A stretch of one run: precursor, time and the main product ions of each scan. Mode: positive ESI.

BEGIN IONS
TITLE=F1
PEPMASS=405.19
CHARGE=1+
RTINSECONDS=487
93.0701 10
145.1014 11
157.1017 10
267.1375 11
285.1486 13
313.1439 12
327.1590 17
341.1745 12
345.1686 11
359.1862 11
369.1692 10
373.1670 13
387.1779 17
405.1898 100
END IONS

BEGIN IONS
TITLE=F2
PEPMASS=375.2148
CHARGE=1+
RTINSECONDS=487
119.0857 3
179.1047 4
219.0998 5
241.1225 3
255.1382 3
269.1536 4
297.1484 5
311.1649 3
315.1589 4
329.1748 3
343.1564 3
357.1699 5
357.2029 3
375.2152 100
END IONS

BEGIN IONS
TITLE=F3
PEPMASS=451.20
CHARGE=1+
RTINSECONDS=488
95.0855 9
119.0858 10
135.0804 9
157.1012 9
171.1171 9
215.1069 9
257.1168 8
281.1166 9
327.1595 8
341.1393 11
373.1661 9
419.1704 12
447.3474 13
451.2037 100
END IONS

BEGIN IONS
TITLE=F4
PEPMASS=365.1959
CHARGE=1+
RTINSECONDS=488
171.1170 8
199.1112 8
203.1066 8
213.0911 8
227.1077 10
245.1165 10
259.1335 8
287.1319 10
287.1642 9
305.1379 10
329.1740 10
333.1322 10
347.1862 16
365.1953 100
END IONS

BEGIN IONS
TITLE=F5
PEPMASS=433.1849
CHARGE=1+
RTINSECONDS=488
93.0700 6
109.1014 5
119.0860 6
123.0806 6
147.1144 6
161.0964 5
267.1384 6
309.1489 6
355.1555 6
373.1656 6
397.2005 6
401.1562 10
415.2146 6
433.1848 100
END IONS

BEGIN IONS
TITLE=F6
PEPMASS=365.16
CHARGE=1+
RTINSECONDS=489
199.1125 7
213.0917 7
227.1076 8
245.1179 7
259.1325 7
273.1119 8
287.1277 9
287.1635 11
301.1793 8
305.1378 9
329.1744 8
333.1699 10
347.1854 11
365.1574 100
END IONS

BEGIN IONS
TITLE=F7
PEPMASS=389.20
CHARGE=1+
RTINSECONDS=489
107.0857 14
119.0858 13
133.1010 12
171.1172 12
173.0963 12
255.1380 12
269.1537 13
283.1694 12
325.1797 13
329.1382 14
343.1912 12
357.1341 14
371.1855 18
389.1960 100
END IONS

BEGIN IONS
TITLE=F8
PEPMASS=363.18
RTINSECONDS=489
183.1171 17
197.1329 18
225.1280 19
229.1219 17
243.1382 20
257.1539 20
271.1330 19
285.1484 24
299.1641 20
303.1590 25
317.1750 21
331.1551 23
345.1699 36
363.1797 100
END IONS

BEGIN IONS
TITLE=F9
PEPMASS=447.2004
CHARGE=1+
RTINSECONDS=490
105.0699 71
109.0648 71
119.0857 79
121.1014 78
123.0807 70
131.0854 73
175.1118 71
183.1169 68
189.0913 73
309.1491 77
369.1690 80
415.1755 100
429.1885 95
429.2346 78
END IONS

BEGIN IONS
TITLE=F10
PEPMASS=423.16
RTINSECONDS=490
119.0856 14
143.0859 12
187.1119 11
199.1125 12
229.1228 12
285.1117 13
285.1483 14
313.1430 15
331.1544 12
345.1705 14
391.1317 16
391.2217 21
405.1916 12
423.1552 100
END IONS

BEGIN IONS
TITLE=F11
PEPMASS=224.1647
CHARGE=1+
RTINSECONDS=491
113.9640 2
136.0758 2
138.0913 3
150.0905 2
152.1071 4
155.9750 4
159.9695 2
163.0993 4
164.1069 20
177.9572 2
178.1224 4
200.9724 2
206.1542 67
224.1648 100
END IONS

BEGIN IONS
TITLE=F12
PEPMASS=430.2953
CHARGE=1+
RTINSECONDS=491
81.0337 11
81.0701 9
93.0699 13
95.0492 13
96.0809 73
107.0856 8
109.0650 16
109.1012 8
112.0758 70
119.0857 11
121.0649 11
121.1013 9
381.1523 8
430.2959 100
END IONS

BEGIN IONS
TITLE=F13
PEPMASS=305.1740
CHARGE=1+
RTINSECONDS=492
109.0650 15
145.1015 13
157.1013 19
159.1170 13
171.1176 15
185.0966 15
203.1067 30
227.1074 15
227.1421 14
245.1152 19
245.1523 18
259.1701 20
287.1638 34
305.1740 100
END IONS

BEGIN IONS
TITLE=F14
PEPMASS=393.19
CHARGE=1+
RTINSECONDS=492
107.0854 23
109.0648 22
171.1171 23
231.1374 22
255.1378 37
259.1323 22
283.1333 23
297.1480 23
315.1588 47
329.1748 27
343.1543 29
361.1670 34
375.1820 30
393.1914 100
END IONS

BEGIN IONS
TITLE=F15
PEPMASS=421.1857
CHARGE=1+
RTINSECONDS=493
121.1012 7
157.1012 8
227.1071 7
283.1330 11
301.1431 9
311.1275 12
315.1591 9
329.1385 9
343.1537 11
371.1490 8
389.1549 13
403.1734 7
403.2128 8
421.1884 100
END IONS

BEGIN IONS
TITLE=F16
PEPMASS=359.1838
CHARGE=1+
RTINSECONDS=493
93.0699 8
107.0855 7
109.0651 6
119.0856 7
147.0805 6
157.1013 6
171.1172 6
220.9849 10
281.1527 7
299.9009 14
301.1409 7
313.1789 6
341.1746 11
359.1843 100
END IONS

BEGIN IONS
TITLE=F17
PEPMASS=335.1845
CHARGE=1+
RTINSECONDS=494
177.0907 10
201.0910 8
215.1433 9
219.1020 9
243.1378 7
247.0965 17
257.1536 8
271.1691 7
275.1279 8
285.1485 9
289.1796 8
303.1586 95
317.1744 10
335.1843 100
END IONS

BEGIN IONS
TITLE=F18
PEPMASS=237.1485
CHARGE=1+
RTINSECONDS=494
107.0856 14
123.0805 14
137.0961 14
149.1326 19
159.1170 22
173.1327 31
177.0912 15
177.1274 24
179.1068 100
191.1433 17
195.1379 13
205.1226 15
219.1381 32
237.1487 90
END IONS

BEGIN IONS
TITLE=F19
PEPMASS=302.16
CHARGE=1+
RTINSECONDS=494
105.0700 4
133.0650 10
137.0599 2
161.0599 25
193.0861 100
221.0813 23
239.0907 3
253.1068 10
END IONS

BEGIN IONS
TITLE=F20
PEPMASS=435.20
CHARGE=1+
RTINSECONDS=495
107.0855 77
109.0649 60
121.1018 90
123.0805 63
133.1014 65
143.0857 63
157.1014 58
269.1527 61
297.1484 72
325.1440 67
357.1701 100
375.1819 59
403.1774 87
417.1873 88
END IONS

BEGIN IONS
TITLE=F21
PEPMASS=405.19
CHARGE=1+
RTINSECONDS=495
107.0856 13
177.0914 12
201.0919 11
225.1276 13
239.1066 11
267.1384 17
285.1484 12
313.1436 14
327.1585 14
341.1756 12
345.1711 13
373.1656 14
387.1760 21
405.1901 100
END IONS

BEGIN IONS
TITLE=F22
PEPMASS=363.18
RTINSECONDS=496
109.0650 20
173.0808 20
229.1223 16
257.1531 22
267.1375 16
271.1331 22
271.1677 17
285.1485 34
299.1638 21
303.1586 25
317.1750 20
331.1588 22
345.1701 34
363.1791 100
END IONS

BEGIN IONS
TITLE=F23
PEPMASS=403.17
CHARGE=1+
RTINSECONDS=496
105.0701 6
107.0855 8
119.0858 7
133.1013 6
135.0807 6
157.1012 6
177.0912 6
187.1117 7
325.1793 7
343.1548 8
371.1868 6
385.1628 8
385.2032 11
403.1730 100
END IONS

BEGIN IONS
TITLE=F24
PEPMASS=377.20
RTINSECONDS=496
107.0854 25
211.1122 29
225.1283 28
229.1227 28
257.1526 26
299.1634 36
313.1783 28
317.1737 33
327.1581 28
331.1893 29
345.1317 32
345.1721 27
359.1859 48
377.1954 100
END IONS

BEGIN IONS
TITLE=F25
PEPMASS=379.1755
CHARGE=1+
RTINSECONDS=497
107.0857 13
185.0966 13
199.1115 14
213.1278 13
227.1067 13
241.1225 18
259.1327 14
273.1488 12
287.1273 13
301.1430 19
301.1790 13
347.1485 17
361.1631 16
379.1736 100
END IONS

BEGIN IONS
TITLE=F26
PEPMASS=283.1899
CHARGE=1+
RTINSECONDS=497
83.0857 12
85.0649 18
105.0700 12
119.0857 10
121.1013 68
145.1013 23
147.1169 100
167.1069 12
181.1224 12
187.1483 16
205.1589 50
223.1696 72
265.0856 10
283.1919 12
END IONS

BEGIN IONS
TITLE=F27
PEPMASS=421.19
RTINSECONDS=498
107.0856 9
121.1013 8
187.1118 7
241.1225 8
269.1166 9
283.1320 8
283.1674 7
311.1268 9
325.1801 9
329.1386 11
343.1544 14
389.1593 15
403.1724 7
421.1881 100
END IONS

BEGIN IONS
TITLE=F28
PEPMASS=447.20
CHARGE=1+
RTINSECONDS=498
93.0700 89
107.0857 76
119.0860 78
121.1014 100
135.0807 71
145.1013 70
157.1016 72
161.0960 73
171.1171 93
309.1476 71
323.1641 79
369.1698 78
415.1742 90
429.1882 75
END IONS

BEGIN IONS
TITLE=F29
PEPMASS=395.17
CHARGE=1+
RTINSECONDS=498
215.1061 16
229.1227 20
257.1189 19
271.1333 15
275.1269 17
285.1122 15
303.1231 18
303.1586 16
317.1378 16
345.1707 17
359.1853 16
363.1422 18
377.2018 15
395.1683 100
END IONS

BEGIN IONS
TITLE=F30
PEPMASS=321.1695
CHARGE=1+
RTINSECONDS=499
173.1325 27
187.1119 26
201.0911 28
201.1272 28
215.1429 26
229.1226 36
243.1390 27
257.1536 26
261.1119 30
261.1487 39
275.1640 28
289.1434 35
303.1584 48
321.1685 100
END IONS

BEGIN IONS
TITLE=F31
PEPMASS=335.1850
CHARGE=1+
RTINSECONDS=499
159.0810 18
171.1169 17
173.0963 16
215.1426 17
229.1231 20
233.1173 18
257.1533 24
271.1692 18
289.1800 20
299.1635 17
303.1224 19
303.1589 64
317.1748 32
335.1845 100
END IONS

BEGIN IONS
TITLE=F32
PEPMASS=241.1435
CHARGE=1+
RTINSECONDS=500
107.0857 30
119.0856 18
121.1013 100
125.0962 42
135.1169 99
145.1014 18
159.1171 15
163.1119 50
177.1277 23
181.0869 16
181.1224 38
205.1225 53
223.1331 41
241.1432 69
END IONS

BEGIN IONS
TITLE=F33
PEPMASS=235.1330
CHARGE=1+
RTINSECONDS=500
119.0856 13
133.1013 18
137.0962 39
147.0806 16
147.1171 11
161.0963 43
175.0760 11
175.1118 28
179.0706 14
189.1271 14
203.1066 32
207.1381 65
217.1225 13
235.1328 100
END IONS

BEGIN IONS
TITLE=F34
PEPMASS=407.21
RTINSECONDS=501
121.1013 39
241.1225 41
255.1381 36
269.1534 38
283.1684 38
311.1640 41
315.1221 40
329.1746 44
347.1483 35
371.1860 49
375.1421 60
375.1814 39
389.1994 46
407.2072 100
END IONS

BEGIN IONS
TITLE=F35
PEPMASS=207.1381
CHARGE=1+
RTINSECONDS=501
85.0286 14
105.0701 5
109.1013 9
119.0857 7
123.0806 5
123.1169 12
133.1013 5
137.0963 5
147.0806 8
147.1170 10
149.0964 7
165.1276 6
189.1276 9
207.1382 100
END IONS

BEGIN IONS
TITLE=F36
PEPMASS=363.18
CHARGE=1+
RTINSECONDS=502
171.1169 15
225.1270 17
229.1221 15
243.1373 20
257.1542 16
271.1366 17
271.1680 16
285.1483 33
299.1642 16
303.1593 20
313.1426 16
317.1760 15
345.1698 24
363.1793 100
END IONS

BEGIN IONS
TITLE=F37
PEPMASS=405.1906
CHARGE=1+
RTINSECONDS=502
119.0857 12
145.1015 11
211.1120 10
225.1281 13
267.1373 10
285.1479 11
299.1636 13
313.1432 13
327.1588 14
345.1697 11
359.1868 11
373.1653 14
387.1797 11
405.1899 100
END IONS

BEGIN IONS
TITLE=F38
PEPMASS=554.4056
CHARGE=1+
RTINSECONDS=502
95.0856 6
156.1021 12
238.1805 7
284.2218 2
294.2059 4
312.2165 12
426.3363 2
444.3477 8
462.3584 9
480.3689 6
500.3736 7
518.3845 18
536.3950 22
554.4062 100
END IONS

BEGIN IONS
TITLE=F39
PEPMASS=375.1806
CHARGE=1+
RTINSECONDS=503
107.0856 13
119.0858 11
161.0962 12
171.1171 11
235.1319 14
241.1220 12
269.1536 16
297.1482 19
315.1580 16
329.1746 15
343.1543 13
357.1699 23
357.2074 16
375.1791 100
END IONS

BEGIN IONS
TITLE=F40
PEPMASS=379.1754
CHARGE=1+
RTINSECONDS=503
95.0858 17
119.0855 21
171.1171 22
213.1263 17
227.1073 19
241.1223 21
245.1176 17
269.1170 18
287.1278 24
301.1427 28
319.1538 25
329.1380 21
347.1492 27
379.1745 100
END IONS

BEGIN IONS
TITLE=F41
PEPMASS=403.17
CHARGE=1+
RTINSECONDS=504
93.0699 7
95.0857 8
105.0700 6
107.0858 9
131.0855 7
145.1009 6
157.1017 6
171.1170 6
325.1417 6
325.1801 7
371.1482 9
385.1636 7
385.2018 7
403.1732 100
END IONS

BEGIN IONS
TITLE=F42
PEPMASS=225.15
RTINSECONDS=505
83.0856 13
100.1121 100
143.1180 20
225.1494 72
END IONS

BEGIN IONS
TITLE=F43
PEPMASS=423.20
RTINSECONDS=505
203.1062 66
243.1019 68
253.1226 69
257.1169 68
271.1322 81
285.1490 70
299.1273 65
299.1637 66
313.1427 84
331.1533 66
345.1713 98
373.1647 71
387.1789 76
391.1795 100
END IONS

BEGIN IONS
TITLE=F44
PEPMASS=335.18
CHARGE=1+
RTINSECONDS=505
119.0856 10
187.1114 12
215.1075 13
229.1228 14
243.1376 10
257.1541 14
271.1693 12
275.1278 14
275.1602 12
289.1794 13
303.1222 12
303.1591 17
317.1749 21
335.1837 100
END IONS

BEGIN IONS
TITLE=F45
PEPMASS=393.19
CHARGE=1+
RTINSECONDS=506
121.1014 21
145.1012 20
227.1437 21
241.1231 28
255.1384 26
283.1328 22
287.1643 22
301.1436 27
315.1591 34
319.1171 24
343.1529 27
361.1671 31
375.1805 34
393.1910 100
END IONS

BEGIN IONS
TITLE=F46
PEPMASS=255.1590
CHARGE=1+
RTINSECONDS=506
95.0856 6
107.0856 6
109.1013 17
125.0963 5
135.0805 17
137.0963 7
139.0755 13
149.1327 13
151.1483 12
163.0756 10
167.1433 9
191.0700 5
195.1381 100
255.1592 8
END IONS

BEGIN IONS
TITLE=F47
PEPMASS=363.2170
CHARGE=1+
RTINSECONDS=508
115.0755 55
143.0705 100
149.0964 5
203.1433 8
247.1333 5
271.1695 6
275.1277 13
285.1484 5
313.1778 9
331.1529 4
331.1909 17
345.1705 6
345.2028 5
363.2175 46
END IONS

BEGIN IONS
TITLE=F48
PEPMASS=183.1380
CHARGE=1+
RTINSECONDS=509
81.0701 8
95.0857 5
105.0699 4
107.0857 3
109.0651 3
113.9639 15
121.1013 10
123.1169 100
127.0755 7
131.9744 9
147.1170 14
159.9695 4
165.1277 16
183.1382 17
END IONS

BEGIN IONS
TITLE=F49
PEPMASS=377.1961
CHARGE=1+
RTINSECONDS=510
119.0857 29
171.1170 27
183.1169 28
257.1175 30
271.1320 28
299.1272 28
299.1634 40
317.1386 35
327.1595 30
331.1907 30
345.1333 30
345.1710 43
359.1856 52
377.1958 100
END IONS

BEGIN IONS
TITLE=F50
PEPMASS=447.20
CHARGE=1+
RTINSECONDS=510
93.0700 63
95.0493 100
95.0856 67
107.0855 41
109.0653 79
119.0857 68
121.1013 60
133.1015 64
161.0959 60
187.1122 65
295.1683 67
323.1628 59
327.1575 59
415.1743 88
END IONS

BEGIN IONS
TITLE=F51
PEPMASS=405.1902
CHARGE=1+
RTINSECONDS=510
119.0857 12
145.1012 11
211.1119 10
267.1380 13
271.1337 10
295.1332 10
299.1644 9
313.1429 13
327.1591 12
341.1745 10
345.1711 10
373.1656 12
387.2184 10
405.1898 100
END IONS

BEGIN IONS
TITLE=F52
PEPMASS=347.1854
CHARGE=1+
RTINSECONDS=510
157.1017 19
171.1167 18
199.1119 21
227.1070 22
269.1175 17
269.1526 20
283.1692 19
287.1284 18
287.1641 24
301.1792 21
311.1633 18
315.1263 18
329.1745 47
347.1848 100
END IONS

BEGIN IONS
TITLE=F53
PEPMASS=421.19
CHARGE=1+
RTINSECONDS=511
95.0860 8
107.0859 10
119.0858 10
121.1020 8
157.1024 8
185.0974 7
187.1128 7
241.1231 7
269.1187 8
283.1348 11
343.1562 10
371.1904 7
389.1591 13
421.1873 100
END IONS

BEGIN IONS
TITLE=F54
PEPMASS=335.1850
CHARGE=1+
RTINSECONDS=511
119.0855 10
133.1015 9
155.0706 19
161.0965 13
215.1070 12
229.1225 11
257.1541 13
271.1697 11
275.1284 12
289.1794 11
303.1216 10
303.1587 13
317.1749 15
335.1854 100
END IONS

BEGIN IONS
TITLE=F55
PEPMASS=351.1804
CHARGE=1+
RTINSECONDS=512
155.1070 39
157.1015 25
171.1168 22
213.1280 22
231.1375 22
235.1331 100
259.1330 61
273.1487 33
291.1592 25
301.1427 28
315.1194 27
319.1541 28
333.1697 35
351.1790 63
END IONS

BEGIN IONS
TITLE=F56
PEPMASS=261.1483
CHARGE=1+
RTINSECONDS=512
145.1014 4
159.0810 3
159.1170 6
161.0964 7
173.0961 4
173.1326 4
183.1166 4
187.0769 3
187.1120 44
201.0908 3
201.1276 14
229.1222 3
243.1388 3
261.1486 100
END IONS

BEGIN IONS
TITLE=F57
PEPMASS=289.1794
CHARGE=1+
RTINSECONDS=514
109.0649 8
119.0857 4
145.1015 4
151.0756 100
185.1328 4
187.1120 5
213.1278 7
229.1221 8
229.1578 4
231.1382 6
243.1380 4
271.1334 5
271.1690 8
289.1793 25
END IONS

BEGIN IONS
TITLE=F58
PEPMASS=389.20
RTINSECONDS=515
93.0699 12
107.0855 12
119.0855 14
121.1012 13
145.1014 12
157.1014 13
229.1225 13
269.1188 14
283.1687 13
311.1642 14
329.1752 12
357.1705 15
371.1852 18
389.1957 100
END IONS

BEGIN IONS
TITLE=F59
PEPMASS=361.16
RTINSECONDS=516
81.0700 12
107.0856 10
135.0802 12
145.1013 12
255.1381 13
269.1170 11
283.1333 11
297.1837 10
301.1427 15
329.1380 14
329.1756 15
343.1535 12
343.1910 17
361.1628 100
END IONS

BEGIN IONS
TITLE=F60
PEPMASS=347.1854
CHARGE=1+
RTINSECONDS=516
107.0856 16
119.0852 18
145.1012 15
159.1170 19
201.1272 17
269.1190 18
269.1531 26
283.1693 19
287.1283 17
287.1641 26
301.1794 22
315.1215 17
329.1750 39
347.1853 100
END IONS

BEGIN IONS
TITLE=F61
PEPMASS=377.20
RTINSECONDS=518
119.0858 24
157.1015 22
225.1278 21
239.1438 26
257.1164 22
257.1546 22
271.1691 28
299.1641 38
317.1375 21
317.1746 29
327.1588 26
345.1702 31
359.1863 38
377.1961 100
END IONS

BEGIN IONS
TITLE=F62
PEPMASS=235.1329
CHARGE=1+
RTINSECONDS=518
105.0699 11
119.0857 17
133.1013 28
135.0805 11
147.1169 17
157.1012 15
161.0963 74
175.0762 10
175.1119 100
189.1277 16
203.1066 45
207.1386 11
217.1229 14
235.1327 96
END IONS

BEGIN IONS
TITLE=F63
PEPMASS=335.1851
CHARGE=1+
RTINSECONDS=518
97.0285 29
192.1747 16
205.1223 17
215.1070 17
215.1439 15
219.1019 16
229.1219 16
233.1176 59
243.1388 15
257.1544 17
303.1581 76
317.1745 23
317.2113 17
335.1851 100
END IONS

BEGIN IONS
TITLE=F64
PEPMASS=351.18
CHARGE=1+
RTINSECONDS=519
159.1174 20
171.1169 21
175.1119 19
185.1331 20
217.1227 20
231.1376 22
235.1328 100
255.1386 21
259.1322 22
273.1490 30
287.1647 20
319.1548 28
333.1708 23
351.1798 49
END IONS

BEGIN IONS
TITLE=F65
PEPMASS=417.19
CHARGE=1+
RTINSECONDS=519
81.0702 8
93.0700 8
95.0857 7
109.0649 7
119.0855 9
133.1013 7
135.0806 7
157.1012 9
159.1173 8
241.1219 8
274.2527 8
339.1596 7
399.1779 10
417.1887 100
END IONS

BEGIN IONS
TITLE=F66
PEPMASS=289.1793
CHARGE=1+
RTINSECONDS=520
85.0286 25
109.0649 18
125.0600 14
133.1013 25
145.1013 20
151.0756 72
173.0959 16
187.1117 17
213.1281 15
229.1211 23
229.1579 16
256.9643 14
271.1689 76
289.1797 100
END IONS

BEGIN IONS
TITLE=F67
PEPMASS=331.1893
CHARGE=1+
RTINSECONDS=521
107.0856 14
125.0965 12
171.1168 11
183.1168 10
189.0912 14
211.1130 11
225.1281 11
239.1424 10
271.1330 14
271.1698 12
285.1840 14
299.1636 14
313.1794 26
331.1890 100
END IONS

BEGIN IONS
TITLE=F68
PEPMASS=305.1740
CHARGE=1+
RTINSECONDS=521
107.0854 18
145.1013 18
157.1015 21
159.1172 22
171.1171 22
185.0960 18
199.1124 17
231.1010 18
245.1168 31
245.1537 26
259.1684 26
273.1459 17
287.1637 38
305.1732 100
END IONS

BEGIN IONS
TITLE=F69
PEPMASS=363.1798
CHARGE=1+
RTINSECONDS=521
107.0856 15
115.0758 17
143.0704 30
229.1224 15
243.1378 19
257.1532 17
285.1485 24
285.1841 16
303.1589 20
317.1737 16
331.1532 20
331.1917 15
345.2010 16
363.1789 100
END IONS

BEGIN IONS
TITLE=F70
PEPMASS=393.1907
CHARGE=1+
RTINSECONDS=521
213.0920 24
227.1071 21
229.1231 23
241.1234 32
255.1374 25
269.1530 27
273.1481 27
283.1328 26
301.1432 29
315.1586 26
333.1700 25
343.1541 26
361.1652 31
393.1902 100
END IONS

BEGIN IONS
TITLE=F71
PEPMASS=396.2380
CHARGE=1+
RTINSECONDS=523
83.0494 100
93.0699 17
95.0492 42
95.0858 31
121.1015 28
123.0805 22
139.1120 33
165.0911 91
179.1429 33
259.1332 16
277.1425 21
347.1489 18
361.2015 16
378.2289 29
END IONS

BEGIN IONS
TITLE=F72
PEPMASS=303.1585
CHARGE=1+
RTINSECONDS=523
83.0857 8
107.0857 7
151.0753 7
161.0598 7
161.0963 8
175.1117 7
201.0912 15
202.0989 14
203.1067 26
227.1072 12
243.1379 14
245.1173 65
261.1487 16
303.1584 100
END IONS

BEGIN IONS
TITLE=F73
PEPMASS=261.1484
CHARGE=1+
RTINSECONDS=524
119.0857 2
145.1014 4
159.0807 3
159.1171 7
161.0962 8
173.0960 4
173.1325 5
177.0910 3
183.1169 5
187.1119 60
201.1274 19
229.1228 5
243.1378 3
261.1486 100
END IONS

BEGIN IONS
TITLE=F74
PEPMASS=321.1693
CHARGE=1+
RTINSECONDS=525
133.1013 23
145.1013 22
159.1166 25
173.0966 24
187.1123 24
201.1278 24
215.1435 28
229.1226 28
243.1381 36
261.1479 26
275.1641 26
289.1425 29
303.1587 36
321.1684 100
END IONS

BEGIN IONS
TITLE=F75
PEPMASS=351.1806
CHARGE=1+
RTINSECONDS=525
95.0856 21
159.1171 21
185.1328 22
213.1274 17
217.1221 21
231.1384 20
235.1330 100
245.1537 17
259.1317 21
273.1484 26
291.1588 16
319.1533 20
333.1712 23
351.1788 47
END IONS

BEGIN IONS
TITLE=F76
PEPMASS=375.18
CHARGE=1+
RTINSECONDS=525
93.0699 10
135.0807 10
157.1011 10
185.0964 10
209.1325 13
227.1072 10
255.1369 15
269.1535 10
297.1486 15
315.1584 16
343.1551 14
357.1701 13
357.2071 10
375.1784 100
END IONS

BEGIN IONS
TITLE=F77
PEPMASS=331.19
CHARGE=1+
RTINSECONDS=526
95.0856 10
107.0856 10
135.0807 11
157.1013 9
159.1170 11
171.1174 11
197.1326 10
211.1123 11
271.1356 12
271.1675 12
285.1845 11
313.1429 9
313.1794 20
331.1890 100
END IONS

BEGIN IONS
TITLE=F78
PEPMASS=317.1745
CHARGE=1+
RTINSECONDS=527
93.0702 13
119.0857 16
157.1012 13
159.1171 15
169.1012 13
171.1167 16
183.1174 13
225.1285 15
239.1430 15
243.1377 17
257.1546 24
271.1695 29
299.1642 30
317.1742 100
END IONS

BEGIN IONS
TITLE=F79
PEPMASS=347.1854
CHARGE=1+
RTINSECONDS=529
121.1013 19
135.0809 19
171.1170 20
227.1068 20
269.1550 18
273.1124 19
283.1671 19
287.1275 39
287.1633 20
301.1794 36
311.1639 19
315.1606 21
329.1744 48
347.1849 100
END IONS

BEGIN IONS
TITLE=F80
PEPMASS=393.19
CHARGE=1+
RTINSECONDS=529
107.0857 20
157.1012 18
255.1389 25
259.1322 25
269.1537 21
283.1326 24
297.1472 21
301.1431 34
315.1583 38
333.1695 27
343.1553 25
361.1649 27
375.1806 19
393.1899 100
END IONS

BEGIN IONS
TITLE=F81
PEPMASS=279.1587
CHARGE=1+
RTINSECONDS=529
131.0859 10
145.1014 10
159.1171 16
161.0964 8
163.0755 8
173.0966 8
173.1328 11
187.1123 11
201.1277 14
205.1221 7
219.1383 100
247.1335 10
261.1487 9
279.1577 67
END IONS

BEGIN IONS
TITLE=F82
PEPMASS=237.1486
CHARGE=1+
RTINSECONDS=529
95.0856 22
107.0856 6
121.0650 4
121.1013 4
131.0855 4
135.0805 5
149.0964 4
159.1171 58
163.1120 5
177.0929 5
177.1276 100
205.1225 15
223.1332 48
237.1482 24
END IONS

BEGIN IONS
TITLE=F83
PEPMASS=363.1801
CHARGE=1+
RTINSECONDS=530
159.1171 16
171.1171 15
173.0962 13
183.1173 13
225.1276 13
243.1380 14
271.1326 16
285.1486 26
303.1589 22
313.1426 15
331.1541 20
345.1707 19
345.2009 17
363.1790 100
END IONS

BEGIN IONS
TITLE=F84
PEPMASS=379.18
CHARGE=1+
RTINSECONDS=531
145.1011 71
159.1171 74
199.1121 71
213.1274 78
227.1065 98
259.1333 72
269.1180 78
283.1692 68
301.1427 71
301.1743 76
319.1532 69
347.1478 100
347.1859 75
361.2020 69
END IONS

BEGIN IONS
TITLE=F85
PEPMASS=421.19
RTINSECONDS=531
95.0854 64
107.0853 55
121.0645 55
121.1011 57
185.0963 56
255.1367 58
259.1326 54
265.1215 60
269.1182 56
283.1323 59
311.1266 67
343.1898 58
389.1541 100
389.1972 56
END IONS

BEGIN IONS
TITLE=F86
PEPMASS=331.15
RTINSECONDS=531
107.0858 17
123.0442 26
157.1012 20
171.1169 19
183.1171 22
203.1065 22
229.1224 20
253.1596 17
263.1278 22
271.1328 25
271.1681 24
285.1847 30
313.1792 40
331.1518 100
END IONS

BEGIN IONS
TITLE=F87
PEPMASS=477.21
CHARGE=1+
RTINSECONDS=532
95.0491 7
107.0857 8
119.0857 11
131.0857 9
133.1008 7
145.1015 8
157.1015 5
161.0965 9
171.1173 9
189.1259 7
271.0724 9
445.2705 9
447.3477 9
477.2116 100
END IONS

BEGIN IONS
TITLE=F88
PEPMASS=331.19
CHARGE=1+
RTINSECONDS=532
107.0854 11
119.0859 15
123.0442 36
157.1013 12
169.1009 11
211.1123 14
229.1221 12
257.1159 12
271.1335 16
271.1686 12
285.1850 17
299.1270 11
313.1794 27
331.1898 100
END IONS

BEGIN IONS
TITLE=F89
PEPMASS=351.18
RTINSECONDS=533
133.1013 14
157.1011 16
171.1168 15
175.1115 17
185.1316 15
217.1218 15
235.1329 100
245.1542 14
259.1330 20
273.1489 21
319.1537 15
333.1703 18
333.2411 16
351.1781 34
END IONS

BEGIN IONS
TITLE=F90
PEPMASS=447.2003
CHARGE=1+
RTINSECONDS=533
93.0701 8
95.0858 9
107.0854 5
109.0648 7
119.0858 8
133.1010 7
135.0806 7
145.1008 7
149.0957 7
151.0757 10
157.1013 7
327.1577 6
355.1543 7
447.2039 100
END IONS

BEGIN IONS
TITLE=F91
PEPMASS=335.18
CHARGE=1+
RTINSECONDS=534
133.1010 30
155.1070 41
159.1168 32
215.1066 31
243.1008 35
243.1382 35
257.1540 40
261.1485 49
275.1290 30
275.1614 30
303.1220 31
303.1587 37
317.1747 43
335.1842 100
END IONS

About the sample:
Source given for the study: environmental samples
MS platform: Q Exactive
Method: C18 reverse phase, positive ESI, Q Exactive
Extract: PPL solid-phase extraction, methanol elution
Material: seawater dissolved organic matter
Latitude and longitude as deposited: 34.85 N, 121.53 W
Study: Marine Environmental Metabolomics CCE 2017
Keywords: Metabolomics, Dissolved Organic Matter, DOM, Environmental Metabolomics
